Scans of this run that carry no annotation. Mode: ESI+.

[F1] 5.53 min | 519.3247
    (81.0692,16)
    (87.0297,10)
    (162.0495,10)
    (194.9387,10)
    (206.9644,10)
    (208.2332,9)
    (228.0910,11)
    (228.1661,13)
    (260.1666,100)
    (261.1727,18)
    (261.2010,10)
    (270.1825,10)
    (288.2432,11)
    (325.7226,9)
    (326.9507,9)
    (337.9872,9)
    (349.2441,9)
    (440.1337,11)

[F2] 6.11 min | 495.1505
    (82.0619,11)
    (83.0807,9)
    (124.9920,11)
    (138.1332,14)
    (142.9975,11)
    (145.0492,10)
    (184.0764,11)
    (211.0650,9)
    (236.0760,10)
    (277.0740,10)
    (277.1401,9)
    (288.9991,9)
    (314.0995,9)
    (349.7859,9)
    (423.1349,12)
    (437.1918,100)
    (438.1990,30)
    (439.2002,9)

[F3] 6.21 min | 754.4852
    (157.0875,6)
    (162.0442,6)
    (184.0733,23)
    (245.0697,5)
    (275.1320,6)
    (313.6949,6)
    (406.8691,6)
    (409.9946,6)
    (437.1274,6)
    (437.1934,100)
    (438.1972,37)
    (439.1964,8)
    (441.0387,6)
    (523.1001,5)
    (563.2936,6)
    (632.1448,8)
    (675.2531,5)
    (715.1667,6)

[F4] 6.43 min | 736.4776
    (184.0741,53)
    (233.2899,10)
    (239.2420,11)
    (295.2612,11)
    (312.8646,10)
    (322.2638,16)
    (346.2449,12)
    (411.2717,12)
    (437.1932,100)
    (437.2855,10)
    (438.1979,42)
    (439.1967,17)
    (549.4805,26)
    (591.5641,11)
    (592.5375,11)
    (592.6583,11)
    (599.5022,14)
    (650.9704,11)

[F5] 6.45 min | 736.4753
    (164.0078,10)
    (175.1248,11)
    (177.0563,13)
    (184.0740,31)
    (198.0877,10)
    (215.1455,10)
    (257.1814,10)
    (353.0100,10)
    (354.0192,10)
    (423.2545,11)
    (437.1919,100)
    (437.2867,10)
    (438.1988,36)
    (441.7952,10)
    (450.8452,11)
    (499.0688,10)
    (591.5314,13)
    (599.5141,10)

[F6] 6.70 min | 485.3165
    (120.0746,10)
    (140.1028,9)
    (154.9373,11)
    (203.1696,11)
    (217.0153,10)
    (242.1545,12)
    (254.2819,8)
    (258.9918,12)
    (291.1526,10)
    (313.2760,9)
    (329.1322,9)
    (330.8836,10)
    (385.1965,9)
    (388.2927,9)
    (407.1417,11)
    (419.1803,9)
    (424.1828,10)
    (485.3151,100)

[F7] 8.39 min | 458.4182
    (114.0978,50)
    (116.1083,54)
    (146.0588,100)
    (156.1378,46)
    (171.1180,66)
    (174.1510,84)
    (175.0881,58)
    (175.1485,75)
    (177.0982,45)
    (189.0304,45)
    (201.0660,44)
    (202.1082,52)
    (205.1007,43)
    (261.1265,77)
    (326.3213,45)
    (383.3569,55)
    (439.3449,64)
    (441.4015,48)

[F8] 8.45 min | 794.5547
    (81.0316,12)
    (155.1106,11)
    (184.0731,100)
    (194.9978,11)
    (264.0808,11)
    (277.2199,25)
    (310.3031,11)
    (411.1386,12)
    (535.4355,43)
    (617.5154,19)
    (621.5244,11)
    (628.5516,15)
    (635.5201,16)
    (651.5370,21)
    (652.5408,13)
    (677.4918,13)
    (725.5656,15)
    (759.5266,11)

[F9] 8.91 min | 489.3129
    (139.0835,9)
    (149.1065,10)
    (161.0940,9)
    (173.1314,10)
    (201.0528,21)
    (201.1543,12)
    (222.1346,11)
    (248.1694,10)
    (282.2500,11)
    (317.1333,12)
    (323.3657,12)
    (344.2796,10)
    (363.1737,23)
    (431.2825,11)
    (436.2357,10)
    (464.2379,10)
    (471.4785,11)
    (489.3129,100)

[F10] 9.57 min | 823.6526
    (125.0051,13)
    (138.0560,15)
    (161.9984,14)
    (184.0740,100)
    (305.9846,39)
    (306.9827,17)
    (423.3251,56)
    (424.3212,15)
    (441.3261,13)
    (561.1809,15)
    (639.4950,16)
    (640.4980,15)
    (641.5005,32)
    (694.5147,15)
    (695.4992,14)
    (763.4817,24)
    (764.5325,16)
    (765.4888,14)

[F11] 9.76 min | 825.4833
    (111.1187,13)
    (124.0884,19)
    (184.0732,100)
    (184.0997,15)
    (185.0783,21)
    (186.0793,13)
    (203.1353,12)
    (204.1509,12)
    (206.0563,19)
    (209.1028,16)
    (264.2679,12)
    (303.9853,15)
    (305.9800,69)
    (306.9851,27)
    (307.9888,12)
    (569.2483,12)
    (687.6459,13)
    (825.4801,27)

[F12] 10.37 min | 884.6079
    (141.8257,9)
    (184.0762,13)
    (217.1265,10)
    (233.1985,9)
    (265.1929,9)
    (283.0152,10)
    (305.9875,20)
    (306.9848,11)
    (314.2793,8)
    (368.2518,13)
    (370.2572,9)
    (537.5190,8)
    (603.5374,9)
    (625.4399,8)
    (880.4630,10)
    (881.7535,9)
    (882.4838,10)
    (884.6089,100)

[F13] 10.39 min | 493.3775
    (182.0925,11)
    (209.1338,14)
    (253.0423,11)
    (282.2690,13)
    (309.1031,40)
    (365.1669,45)
    (366.1724,18)
    (404.3372,12)
    (405.3248,100)
    (406.3286,14)
    (406.7953,10)
    (408.7994,10)
    (433.3177,44)
    (434.3223,24)
    (435.3237,11)
    (451.3327,45)
    (452.3332,21)
    (493.3839,10)

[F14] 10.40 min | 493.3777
    (106.0704,16)
    (147.1150,17)
    (182.0845,17)
    (253.0429,33)
    (256.1038,18)
    (309.1055,16)
    (354.3354,20)
    (365.1673,30)
    (366.1699,18)
    (405.3255,96)
    (406.3338,35)
    (421.2255,29)
    (433.3195,100)
    (434.3200,49)
    (451.3348,54)
    (452.3348,33)
    (454.3293,33)
    (493.3776,39)

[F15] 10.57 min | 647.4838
    (89.0579,10)
    (92.8637,11)
    (149.1280,9)
    (172.1332,8)
    (250.2597,9)
    (261.2223,9)
    (262.2532,12)
    (282.2735,13)
    (335.2218,13)
    (335.2527,10)
    (369.2586,8)
    (392.4192,8)
    (501.4540,8)
    (547.4116,8)
    (628.4716,8)
    (645.4603,18)
    (645.6052,8)
    (647.4830,100)

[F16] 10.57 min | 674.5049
    (51.0508,28)
    (86.0972,30)
    (87.0386,29)
    (91.0527,26)
    (103.0499,24)
    (105.0350,25)
    (111.0410,27)
    (119.0856,41)
    (263.2116,30)
    (264.2640,29)
    (277.2184,24)
    (289.1776,24)
    (534.4124,24)
    (535.3400,25)
    (585.5132,24)
    (657.5132,25)
    (671.6172,34)
    (674.5066,100)

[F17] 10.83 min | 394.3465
    (89.0608,15)
    (134.0955,15)
    (142.0340,13)
    (151.0058,13)
    (151.1109,13)
    (169.0943,11)
    (181.0779,10)
    (182.0958,14)
    (195.0910,10)
    (237.1125,14)
    (239.1555,13)
    (295.1765,10)
    (306.1636,11)
    (309.2391,10)
    (335.1602,12)
    (377.3093,10)
    (379.3353,10)
    (394.3463,100)

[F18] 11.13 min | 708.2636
    (184.0722,36)
    (185.0765,13)
    (248.8930,6)
    (424.2598,6)
    (441.0379,5)
    (571.4686,9)
    (590.5393,6)
    (642.5034,10)
    (651.2133,13)
    (653.1959,6)
    (655.4347,5)
    (667.2384,100)
    (668.2353,38)
    (668.3940,6)
    (669.2335,58)
    (670.2398,21)
    (671.2153,10)
    (708.2611,15)

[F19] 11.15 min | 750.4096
    (86.0939,11)
    (101.0630,12)
    (120.9640,12)
    (135.9809,10)
    (164.0069,27)
    (184.0749,16)
    (309.2994,13)
    (313.2793,9)
    (361.2754,15)
    (605.5377,10)
    (667.2476,13)
    (709.3849,100)
    (710.3865,63)
    (711.3768,49)
    (712.3829,26)
    (713.3723,13)
    (747.4899,10)
    (748.5345,10)

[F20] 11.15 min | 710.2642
    (117.0919,15)
    (120.9663,13)
    (164.0085,15)
    (239.2392,17)
    (264.2718,23)
    (434.1119,14)
    (521.4532,24)
    (571.4781,18)
    (641.5148,19)
    (643.5235,20)
    (646.5714,14)
    (647.4158,16)
    (651.2031,19)
    (667.2386,100)
    (668.2443,67)
    (669.2347,80)
    (669.4504,14)
    (670.2383,31)

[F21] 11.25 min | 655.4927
    (93.0675,17)
    (147.1110,13)
    (153.1267,12)
    (250.9807,12)
    (261.2300,13)
    (262.2527,12)
    (265.2551,12)
    (283.2668,14)
    (302.2224,13)
    (339.2919,12)
    (360.2100,14)
    (397.4421,12)
    (512.5388,12)
    (520.4719,14)
    (560.4391,12)
    (653.4719,12)
    (653.5895,12)
    (655.4946,100)

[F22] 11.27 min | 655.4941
    (79.0559,8)
    (101.0704,9)
    (140.8737,8)
    (170.0620,8)
    (229.9807,8)
    (319.2254,9)
    (321.1508,7)
    (336.2542,8)
    (351.0078,8)
    (362.3152,8)
    (375.2423,7)
    (467.3757,8)
    (588.5344,18)
    (589.5314,9)
    (591.4866,8)
    (634.6131,8)
    (652.6298,9)
    (655.4913,100)

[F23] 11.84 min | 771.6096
    (99.1133,16)
    (110.0717,15)
    (149.0243,19)
    (164.0078,17)
    (184.0745,84)
    (185.0805,23)
    (214.1582,18)
    (331.2760,15)
    (341.3177,16)
    (415.2565,16)
    (480.6962,14)
    (627.5309,100)
    (628.5344,29)
    (733.6255,15)
    (738.5495,15)
    (753.6713,15)
    (768.4848,14)
    (771.6143,46)

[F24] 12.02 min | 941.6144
    (157.1220,12)
    (283.2790,14)
    (310.8312,12)
    (313.2791,11)
    (314.2737,15)
    (315.2980,14)
    (320.8605,14)
    (339.2892,21)
    (340.2959,16)
    (496.0118,11)
    (506.3450,13)
    (579.5524,11)
    (580.5386,12)
    (771.6025,12)
    (793.5508,15)
    (891.3285,14)
    (935.1662,11)
    (941.6088,100)

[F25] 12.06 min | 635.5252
    (109.0997,21)
    (134.1049,20)
    (138.9992,21)
    (151.1111,20)
    (165.1232,18)
    (264.2698,19)
    (277.2113,26)
    (336.3408,19)
    (351.2532,19)
    (396.2496,18)
    (463.3149,18)
    (496.4499,21)
    (577.5054,27)
    (617.4985,26)
    (632.5064,29)
    (633.4202,19)
    (633.4984,100)
    (633.6249,48)

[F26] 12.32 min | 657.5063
    (95.0861,15)
    (104.0559,16)
    (112.0830,13)
    (126.1288,16)
    (135.1177,17)
    (145.1191,15)
    (151.1138,14)
    (177.1675,16)
    (179.1150,12)
    (205.1184,12)
    (286.3264,13)
    (325.3141,13)
    (337.1621,15)
    (354.1017,14)
    (370.2162,13)
    (373.3669,15)
    (532.4675,14)
    (657.5052,100)

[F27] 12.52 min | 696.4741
    (127.1529,15)
    (151.1108,14)
    (152.0237,17)
    (161.1368,14)
    (171.1595,14)
    (254.0439,14)
    (264.2645,14)
    (309.2774,14)
    (311.2931,22)
    (369.3510,23)
    (371.1602,14)
    (533.5580,14)
    (560.4995,100)
    (561.5064,51)
    (562.5056,29)
    (578.5327,13)
    (653.5787,15)
    (694.6310,15)

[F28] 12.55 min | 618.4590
    (80.9456,11)
    (101.0700,11)
    (105.0658,10)
    (115.0847,12)
    (116.0827,11)
    (270.1917,12)
    (303.1623,11)
    (422.5176,10)
    (560.5001,100)
    (560.5851,10)
    (561.5041,21)
    (561.5763,9)
    (562.5031,18)
    (615.4998,12)
    (615.5865,17)
    (616.0989,10)
    (616.5837,17)
    (616.7059,10)

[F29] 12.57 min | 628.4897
    (89.1022,3)
    (90.9752,2)
    (95.0898,3)
    (97.0988,2)
    (123.1193,4)
    (133.0870,2)
    (164.1487,2)
    (203.1327,3)
    (209.1260,3)
    (218.0502,2)
    (270.2573,3)
    (313.2755,7)
    (355.9886,2)
    (390.3282,3)
    (559.6476,2)
    (560.5026,100)
    (561.5049,53)
    (562.5088,15)

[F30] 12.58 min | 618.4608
    (82.9413,9)
    (158.9641,8)
    (224.0974,9)
    (337.2672,10)
    (459.2574,7)
    (476.4294,10)
    (487.7773,7)
    (528.5082,7)
    (560.5021,100)
    (561.4501,7)
    (561.5041,30)
    (562.5154,8)
    (599.5642,7)
    (615.1425,8)
    (615.5791,16)
    (616.4250,7)
    (616.5861,13)
    (616.6384,10)

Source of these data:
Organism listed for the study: Homo sapiens
Mass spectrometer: maXis
Study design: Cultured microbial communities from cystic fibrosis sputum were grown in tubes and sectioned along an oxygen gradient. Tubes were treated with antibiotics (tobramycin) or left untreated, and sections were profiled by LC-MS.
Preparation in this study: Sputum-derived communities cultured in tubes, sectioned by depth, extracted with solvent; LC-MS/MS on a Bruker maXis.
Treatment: untreated
Material: sputum culture section
Title: 3D WinCF Tubes
